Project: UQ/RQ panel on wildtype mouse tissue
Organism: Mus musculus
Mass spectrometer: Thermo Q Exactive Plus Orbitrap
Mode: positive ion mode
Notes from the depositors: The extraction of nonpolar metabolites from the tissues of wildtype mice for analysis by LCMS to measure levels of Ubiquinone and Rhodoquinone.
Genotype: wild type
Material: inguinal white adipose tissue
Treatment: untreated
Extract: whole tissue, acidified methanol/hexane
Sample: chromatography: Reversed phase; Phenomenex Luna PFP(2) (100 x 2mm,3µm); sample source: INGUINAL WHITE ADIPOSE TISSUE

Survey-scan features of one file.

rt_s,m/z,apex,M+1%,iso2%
500,696.5,1.6e4,-,-
500,694.5,1.9e4,-,-
500,877.7,2.4e4,-,-
500,657.5,1.9e4,-,-
500,703.5,1.3e4,-,-
500,854.7,9.5e3,-,-
501,739.5,1.1e4,-,-
501,817.6,1.0e4,-,-
501,605.5,2.5e4,-,-
501,818.6,9.9e3,-,-
501,857.7,3.4e4,-,-
501,638.6,2.4e4,-,-
501,829.6,1.9e4,-,-
501,661.5,1.2e4,-,-
501,721.5,1.1e4,-,-
501,768.6,9.7e3,-,-
501,684.4,8.8e3,-,-
501,672.5,1.9e4,-,-
501,611.6,1.0e4,-,-
501,657.5,2.3e4,-,-
502,773.6,2.3e4,-,-
502,843.7,2.1e4,-,-
502,601.5,1.9e4,45,-
502,979.7,9.5e3,-,-
502,633.6,8.7e3,-,-
502,943.7,3.2e4,-,-
502,613.6,2.6e4,-,-
502,659.5,1.8e4,-,-
502,873.8,1.1e4,-,-
502,646.8,1.1e4,-,-
502,743.6,1.1e4,-,-
502,657.5,2.5e4,-,-
502,844.7,1.2e4,-,-
502,780.6,9.9e3,-,-
502,888.7,2.2e4,-,-
502,672.5,1.7e4,-,-
502,730.7,1.6e4,-,-
502,611.6,9.2e3,-,-
502,638.6,2.3e4,45,-
502,843.7,1.8e4,-,-
